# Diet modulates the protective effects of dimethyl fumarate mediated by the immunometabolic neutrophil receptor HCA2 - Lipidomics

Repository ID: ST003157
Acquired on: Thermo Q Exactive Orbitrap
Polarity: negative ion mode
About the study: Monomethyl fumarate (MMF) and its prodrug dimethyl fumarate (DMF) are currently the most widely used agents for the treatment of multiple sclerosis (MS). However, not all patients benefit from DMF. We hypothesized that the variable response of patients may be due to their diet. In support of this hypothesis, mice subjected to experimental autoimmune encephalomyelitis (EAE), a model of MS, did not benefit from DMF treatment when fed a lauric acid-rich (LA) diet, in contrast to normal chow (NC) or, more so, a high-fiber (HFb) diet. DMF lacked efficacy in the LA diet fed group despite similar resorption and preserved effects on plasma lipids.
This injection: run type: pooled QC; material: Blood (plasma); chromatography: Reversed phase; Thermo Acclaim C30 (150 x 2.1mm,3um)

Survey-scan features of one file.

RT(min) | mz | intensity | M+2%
16.69 | 766.620 | 4.3e4 | -
16.69 | 755.494 | 4.2e4 | -
16.73 | 808.625 | 2.8e5 | -
16.73 | 784.502 | 9.2e4 | 32
16.73 | 734.593 | 8.7e4 | -
16.73 | 782.506 | 7.9e4 | -
16.73 | 876.613 | 7.2e4 | -
16.73 | 765.523 | 5.0e4 | -
16.73 | 862.658 | 4.5e4 | -
16.73 | 680.621 | 3.8e4 | -
16.73 | 914.689 | 3.6e4 | -
16.73 | 914.784 | 3.5e4 | -
16.73 | 944.599 | 3.5e4 | -
16.77 | 1281.633 | 1.8e5 | -
16.77 | 1121.614 | 1.7e5 | 57
16.77 | 1349.621 | 1.4e5 | -
16.77 | 1077.671 | 1.4e5 | 19
16.77 | 1485.595 | 1.3e5 | -
16.77 | 1080.644 | 1.2e5 | -
16.77 | 1946.330 | 1.1e5 | 40
16.77 | 1216.618 | 1.1e5 | -
16.77 | 1553.585 | 1.1e5 | -
16.77 | 1352.592 | 7.9e4 | -
16.77 | 1284.602 | 7.6e4 | -
16.77 | 2150.287 | 7.2e4 | -
16.77 | 745.614 | 7.1e4 | -
16.77 | 2014.315 | 6.9e4 | -
16.77 | 1475.568 | 5.6e4 | -
16.77 | 2082.305 | 5.6e4 | -
16.77 | 832.611 | 5.2e4 | -
16.77 | 2219.277 | 5.2e4 | -
16.77 | 1556.555 | 4.9e4 | -
16.77 | 1193.613 | 4.9e4 | -
16.77 | 1125.624 | 4.5e4 | -
16.77 | 1543.553 | 4.2e4 | 90
16.77 | 1666.516 | 4.1e4 | -
16.77 | 748.543 | 3.7e4 | -
16.77 | 1339.593 | 3.6e4 | -
16.77 | 1431.625 | 3.4e4 | -
16.77 | 1811.512 | 3.3e4 | -
16.77 | 1271.603 | 3.3e4 | -
16.77 | 1733.498 | 3.2e4 | -
16.77 | 1413.553 | 3.1e4 | -
16.77 | 509.496 | 3.0e4 | -
16.81 | 1471.579 | 3.0e5 | 24
16.81 | 1053.627 | 1.9e5 | 44
16.81 | 1145.659 | 1.6e5 | 18
16.81 | 917.651 | 1.5e5 | 44
16.81 | 1257.588 | 1.5e5 | 50
16.81 | 985.640 | 1.5e5 | 48
16.81 | 1189.601 | 1.4e5 | 61
16.81 | 1213.646 | 1.4e5 | 18
16.81 | 1325.576 | 1.3e5 | -
16.81 | 873.711 | 1.3e5 | -
16.81 | 941.699 | 1.3e5 | -
16.81 | 1009.684 | 1.3e5 | 23
16.81 | 1417.609 | 1.2e5 | 24
16.81 | 1393.563 | 1.1e5 | 50
16.81 | 1005.623 | 1.1e5 | -
16.81 | 876.683 | 1.0e5 | -
16.81 | 1675.542 | 9.8e4 | -
16.81 | 1878.342 | 9.7e4 | 47
16.81 | 1810.359 | 9.3e4 | 59
16.81 | 1012.657 | 8.4e4 | -
16.81 | 1148.630 | 8.3e4 | -
16.81 | 1073.611 | 8.2e4 | -
16.81 | 1674.387 | 8.1e4 | 58
16.81 | 1621.571 | 7.9e4 | -
16.81 | 1742.370 | 7.5e4 | -
16.81 | 1488.566 | 6.9e4 | -
16.81 | 944.671 | 6.6e4 | -
16.81 | 1141.599 | 6.4e4 | -
16.81 | 1209.585 | 6.2e4 | -
16.81 | 1420.583 | 6.0e4 | -
16.81 | 1345.559 | 6.0e4 | -
16.81 | 2152.301 | 5.9e4 | -
16.81 | 1597.522 | 5.4e4 | -
16.81 | 714.458 | 4.8e4 | -
16.81 | 1027.607 | 4.7e4 | -
16.81 | 408.907 | 4.1e4 | -
16.81 | 1328.578 | 4.1e4 | 45
16.81 | 989.649 | 3.7e4 | -
16.81 | 1481.536 | 3.2e4 | -
16.81 | 1441.569 | 3.2e4 | -
16.81 | 495.479 | 3.0e4 | -
16.84 | 1607.554 | 1.5e5 | 26
16.84 | 1461.551 | 8.5e4 | -
16.84 | 1529.537 | 7.6e4 | 88
16.84 | 1743.527 | 4.8e4 | -
16.84 | 1277.572 | 4.5e4 | -
16.84 | 1624.546 | 4.5e4 | -
16.84 | 1757.542 | 4.4e4 | -
16.84 | 708.652 | 4.0e4 | -
16.84 | 1465.555 | 3.7e4 | -
16.84 | 1359.572 | 3.4e4 | -
16.84 | 1613.530 | 2.9e4 | -
16.86 | 1539.567 | 2.0e5 | -
16.86 | 682.637 | 8.9e4 | -
16.86 | 1407.578 | 5.0e4 | -
16.86 | 1189.767 | 4.5e4 | -
16.86 | 1665.513 | 4.2e4 | -
16.86 | 728.642 | 4.0e4 | -
16.86 | 1611.542 | 3.5e4 | -
16.88 | 888.672 | 6.8e4 | -
16.88 | 1689.556 | 5.0e4 | -
16.88 | 771.641 | 3.6e4 | -
16.88 | 1565.966 | 3.2e4 | -
16.88 | 1667.514 | 3.1e4 | -
16.90 | 870.705 | 7.7e4 | -
16.90 | 394.891 | 5.0e4 | -
16.90 | 1463.550 | 5.0e4 | -
16.90 | 704.429 | 4.3e4 | -
16.90 | 1677.544 | 4.2e4 | -
16.90 | 940.626 | 4.1e4 | -
16.90 | 996.749 | 3.1e4 | -
16.92 | 992.666 | 2.4e5 | 22
16.92 | 784.624 | 1.5e5 | -
16.92 | 1060.653 | 7.4e4 | -
16.92 | 676.397 | 7.1e4 | -
16.92 | 1104.869 | 6.4e4 | -
16.92 | 938.631 | 6.1e4 | -
16.92 | 686.427 | 5.8e4 | -
16.92 | 900.717 | 5.6e4 | -
16.92 | 972.591 | 5.4e4 | -
16.92 | 974.589 | 5.2e4 | -
16.92 | 648.366 | 4.8e4 | -
16.92 | 658.395 | 4.4e4 | -
16.92 | 1128.641 | 4.1e4 | -
16.92 | 1196.628 | 3.8e4 | -
16.95 | 852.613 | 3.7e4 | -
16.95 | 1006.678 | 3.2e4 | -
16.98 | 1171.785 | 3.8e4 | -
16.98 | 984.744 | 3.0e4 | -
17.00 | 694.638 | 3.2e5 | 15
17.00 | 648.632 | 2.3e5 | 11
17.00 | 692.622 | 2.1e5 | -
17.00 | 646.616 | 1.5e5 | -
17.00 | 684.612 | 1.1e5 | -
17.00 | 711.629 | 9.9e4 | -
17.00 | 709.613 | 8.3e4 | -
17.00 | 682.594 | 8.0e4 | -
17.03 | 938.692 | 1.1e5 | 24
17.10 | 780.596 | 4.7e4 | 29
17.10 | 1147.784 | 3.2e4 | -
17.10 | 998.765 | 3.1e4 | -
17.15 | 685.615 | 1.2e5 | -
17.17 | 668.624 | 2.9e5 | 12
17.17 | 622.618 | 2.2e5 | 11
17.17 | 658.595 | 1.2e5 | 36
17.17 | 512.802 | 5.0e4 | -
17.17 | 810.643 | 4.6e4 | -
17.17 | 660.633 | 3.6e4 | -
17.20 | 706.640 | 5.7e4 | -
17.20 | 498.786 | 4.6e4 | -
17.32 | 984.746 | 1.6e5 | 21
17.32 | 914.690 | 1.5e5 | 17
17.32 | 828.547 | 5.5e4 | 96
17.32 | 858.709 | 3.9e4 | -
17.32 | 982.678 | 3.2e4 | -
17.32 | 1052.733 | 3.1e4 | -
17.35 | 729.639 | 2.7e5 | 15
17.35 | 677.554 | 1.0e5 | 17
17.35 | 780.637 | 6.2e4 | -
17.35 | 582.883 | 3.5e4 | -
17.35 | 857.682 | 3.1e4 | -
17.35 | 826.627 | 3.1e4 | -
17.38 | 796.522 | 6.6e4 | 106
17.38 | 794.598 | 3.8e4 | -
17.38 | 762.561 | 3.6e4 | 53
17.40 | 1010.763 | 7.5e4 | -
17.40 | 748.610 | 5.1e4 | -
17.40 | 762.529 | 4.6e4 | -
17.40 | 779.540 | 4.5e4 | -
17.40 | 769.511 | 3.5e4 | -
17.40 | 770.516 | 3.0e4 | -
17.48 | 873.712 | 3.1e5 | 15
17.48 | 941.700 | 7.6e4 | 17
17.53 | 870.710 | 1.2e5 | 18
17.53 | 824.703 | 4.9e4 | -
17.56 | 784.628 | 4.3e4 | -
17.61 | 1028.737 | 4.2e4 | -
17.63 | 960.750 | 2.0e5 | 24
17.66 | 986.763 | 1.2e5 | 20
17.66 | 678.646 | 4.5e4 | -
17.66 | 1123.790 | 4.2e4 | 27
17.71 | 1048.768 | 3.2e4 | -
17.77 | 982.800 | 4.6e4 | -
17.77 | 1149.803 | 3.1e4 | 35
17.77 | 720.657 | 2.9e4 | -
17.79 | 682.640 | 2.8e5 | 11
17.79 | 636.634 | 1.8e5 | 11
17.79 | 672.612 | 1.1e5 | 31
17.79 | 699.631 | 8.8e4 | -
17.79 | 786.644 | 8.2e4 | 16
17.79 | 652.630 | 3.5e4 | -
17.84 | 1565.969 | 7.4e4 | -
17.84 | 1665.964 | 7.0e4 | -
17.84 | 1465.975 | 6.8e4 | -
17.93 | 680.659 | 9.6e4 | -
17.93 | 726.665 | 7.4e4 | -
17.96 | 808.615 | 9.5e4 | -
17.96 | 730.557 | 5.9e4 | -
17.96 | 836.657 | 5.7e4 | -
17.96 | 728.558 | 5.4e4 | -
17.96 | 1334.245 | 5.3e4 | 50
17.96 | 942.817 | 5.2e4 | -
17.96 | 1344.274 | 4.4e4 | -
17.96 | 716.637 | 3.9e4 | -
17.98 | 762.625 | 1.7e5 | 12
17.98 | 810.537 | 1.6e5 | 104
17.98 | 793.555 | 1.2e5 | -
17.98 | 776.545 | 8.8e4 | -
17.98 | 783.527 | 8.8e4 | 46
17.98 | 776.577 | 7.7e4 | 56
17.98 | 708.654 | 7.2e4 | -
17.98 | 814.533 | 7.2e4 | -
17.98 | 874.693 | 4.8e4 | -
17.98 | 680.860 | 4.2e4 | -
17.98 | 738.665 | 3.8e4 | -
17.98 | 924.711 | 3.1e4 | -
18.03 | 1004.773 | 4.7e4 | 48
18.06 | 884.724 | 3.7e4 | -
18.08 | 666.844 | 4.9e4 | -
18.08 | 512.802 | 4.4e4 | -
18.08 | 887.728 | 3.3e4 | -
18.11 | 498.787 | 5.8e4 | -
18.13 | 890.691 | 3.4e4 | -
18.16 | 916.708 | 5.3e4 | -
18.24 | 1012.780 | 1.4e5 | -
18.32 | 1038.794 | 3.9e4 | -
18.34 | 650.650 | 2.6e5 | 12
18.34 | 686.627 | 1.8e5 | 31
18.34 | 713.646 | 1.4e5 | 14
18.34 | 868.745 | 4.7e4 | -
18.39 | 740.682 | 4.2e4 | -
18.39 | 862.615 | 3.0e4 | -
18.46 | 694.676 | 4.0e4 | -
18.46 | 1151.821 | 3.5e4 | -
18.49 | 1192.744 | 3.2e4 | -
18.51 | 988.780 | 2.8e5 | 28
18.51 | 708.656 | 2.3e5 | -
18.51 | 662.650 | 1.4e5 | 12
18.51 | 698.627 | 9.5e4 | 35
18.51 | 725.646 | 8.1e4 | -
18.51 | 1056.767 | 6.3e4 | 41
18.51 | 1124.755 | 3.5e4 | 49
18.51 | 1011.816 | 3.3e4 | -
18.56 | 1014.793 | 8.0e4 | -
18.56 | 977.904 | 3.4e4 | -
18.64 | 537.528 | 3.4e4 | -
18.64 | 964.780 | 3.3e4 | -
18.68 | 870.809 | 3.5e4 | -
18.71 | 598.856 | 5.4e4 | -
18.74 | 498.787 | 3.8e4 | -
18.74 | 612.872 | 3.6e4 | -
18.74 | 991.798 | 3.1e4 | -
18.78 | 530.868 | 3.0e4 | -
18.83 | 680.661 | 4.3e4 | -
18.87 | 710.672 | 3.2e4 | -
18.89 | 505.502 | 4.5e4 | -
18.89 | 1136.929 | 3.3e4 | -
19.01 | 722.672 | 5.8e4 | -
19.01 | 676.666 | 3.2e4 | -
19.04 | 1017.815 | 6.1e4 | -
19.06 | 1040.811 | 6.1e4 | -
19.14 | 1013.735 | 3.7e4 | -
19.14 | 1012.731 | 3.6e4 | -
19.28 | 1016.812 | 8.4e4 | -
19.38 | 1013.820 | 3.7e4 | -
19.41 | 704.430 | 1.2e5 | -
19.41 | 648.368 | 1.2e5 | 40
19.41 | 677.402 | 8.5e4 | -
19.41 | 658.397 | 8.4e4 | -
19.41 | 999.726 | 8.2e4 | -
19.41 | 638.339 | 3.9e4 | -
19.45 | 988.731 | 5.8e4 | -
19.45 | 734.832 | 4.6e4 | -
19.45 | 748.847 | 3.7e4 | -
19.45 | 802.819 | 3.6e4 | -
19.51 | 394.892 | 4.8e4 | -
19.51 | 1018.825 | 3.5e4 | -
19.55 | 782.834 | 1.9e5 | -
19.55 | 986.798 | 9.7e4 | -
19.55 | 1068.800 | 5.1e4 | -
19.55 | 1200.791 | 4.0e4 | -
19.59 | 874.867 | 2.1e5 | -
19.59 | 864.838 | 9.8e4 | -
19.59 | 1054.785 | 6.9e4 | -
19.59 | 1132.802 | 6.5e4 | -
19.59 | 809.854 | 6.1e4 | -
19.59 | 1146.818 | 5.4e4 | -
19.59 | 920.806 | 5.2e4 | -
19.59 | 877.841 | 5.0e4 | -
19.59 | 884.822 | 3.3e4 | -
19.59 | 1268.778 | 3.2e4 | -
19.59 | 1081.806 | 3.1e4 | -
19.59 | 1014.830 | 3.0e4 | -
19.59 | 758.871 | 2.9e4 | -
19.62 | 860.851 | 3.1e5 | -
19.62 | 942.855 | 1.9e5 | -
19.62 | 996.827 | 1.9e5 | -
19.62 | 1064.815 | 1.1e5 | -
19.62 | 932.826 | 9.0e4 | 40
19.62 | 834.852 | 6.8e4 | -
19.62 | 888.883 | 6.0e4 | -
19.62 | 852.819 | 5.8e4 | -
19.62 | 916.856 | 4.2e4 | -
19.62 | 830.844 | 4.1e4 | -
19.62 | 1122.773 | 4.0e4 | -
19.62 | 1056.780 | 3.6e4 | -
19.62 | 892.811 | 3.6e4 | -
19.62 | 816.834 | 3.4e4 | -
19.62 | 823.870 | 3.3e4 | -
19.67 | 762.853 | 4.6e4 | -
19.67 | 565.559 | 3.6e4 | -
19.67 | 976.769 | 3.2e4 | -
19.67 | 1038.816 | 2.9e4 | -
19.76 | 918.810 | 1.2e5 | -
19.76 | 902.840 | 5.7e4 | -
19.76 | 898.831 | 3.6e4 | -
19.80 | 850.822 | 1.5e5 | -
19.80 | 784.832 | 6.7e4 | -
19.80 | 997.832 | 3.4e4 | -
19.80 | 984.844 | 3.1e4 | -
19.80 | 966.820 | 3.1e4 | -
19.85 | 712.891 | 4.8e4 | -
19.85 | 973.055 | 3.1e4 | -
19.88 | 806.879 | 2.6e5 | -
19.88 | 766.864 | 8.1e4 | -
19.88 | 741.867 | 7.8e4 | -
19.88 | 780.879 | 4.9e4 | -
19.88 | 739.895 | 4.6e4 | -
19.88 | 970.827 | 4.5e4 | -
19.88 | 726.878 | 3.2e4 | -
19.93 | 1010.843 | 1.2e5 | -
19.93 | 1078.831 | 7.7e4 | -
19.93 | 788.523 | 3.3e4 | -
19.98 | 840.795 | 4.4e4 | -
19.98 | 1214.806 | 3.3e4 | -
19.98 | 794.865 | 3.1e4 | -
20.03 | 676.398 | 2.8e5 | -
20.03 | 686.427 | 2.1e5 | -
20.03 | 678.396 | 1.1e5 | -
20.03 | 666.369 | 1.0e5 | 59
20.03 | 732.461 | 9.4e4 | -
20.03 | 705.432 | 7.4e4 | -
20.03 | 706.428 | 6.4e4 | -
20.03 | 700.479 | 6.0e4 | -
20.03 | 760.492 | 5.9e4 | 45
20.03 | 700.444 | 5.6e4 | -
20.03 | 1066.891 | 4.9e4 | -
20.03 | 690.450 | 3.9e4 | -
20.03 | 756.834 | 3.2e4 | -
20.11 | 1000.813 | 7.7e4 | -
20.11 | 908.783 | 3.7e4 | -
20.15 | 1119.910 | 5.7e4 | 35
20.15 | 906.826 | 3.3e4 | -
20.15 | 774.804 | 3.0e4 | -
20.18 | 687.894 | 4.0e4 | -
20.18 | 694.866 | 4.0e4 | -
20.18 | 647.860 | 3.3e4 | -
20.23 | 738.891 | 3.0e5 | -
20.23 | 605.890 | 1.2e5 | -
20.23 | 698.876 | 9.4e4 | -
20.23 | 626.877 | 3.4e4 | -
20.23 | 420.842 | 3.1e4 | -
20.23 | 688.846 | 3.0e4 | -
20.27 | 452.924 | 3.8e5 | -
20.27 | 670.903 | 3.6e5 | -
20.27 | 534.927 | 3.4e5 | -
20.27 | 578.870 | 3.4e5 | -
20.27 | 510.882 | 2.4e5 | -
20.27 | 316.948 | 1.6e5 | -
20.27 | 384.936 | 1.6e5 | -
20.27 | 592.886 | 1.2e5 | -
20.27 | 537.902 | 1.1e5 | -
20.27 | 630.888 | 1.0e5 | -
20.27 | 648.856 | 1.0e5 | -
20.27 | 725.880 | 7.5e4 | -
20.27 | 562.900 | 6.0e4 | -
20.27 | 619.906 | 4.4e4 | -
20.27 | 469.914 | 4.3e4 | -
20.27 | 564.938 | 4.1e4 | -
20.27 | 662.871 | 4.0e4 | -
20.27 | 658.893 | 3.9e4 | -
20.27 | 551.917 | 3.8e4 | -
20.27 | 632.926 | 3.7e4 | -
20.27 | 644.904 | 3.7e4 | -
20.27 | 526.895 | 3.0e4 | -
20.27 | 604.871 | 3.0e4 | -
20.32 | 466.939 | 1.4e5 | -
20.32 | 524.898 | 9.2e4 | -
20.32 | 633.115 | 8.8e4 | -
20.32 | 701.103 | 7.8e4 | -
20.32 | 548.943 | 6.3e4 | -
20.32 | 494.912 | 3.4e4 | -
20.37 | 519.150 | 4.2e4 | -
20.41 | 978.851 | 1.6e5 | -
20.41 | 1120.937 | 5.3e4 | -
20.46 | 952.839 | 8.5e4 | -
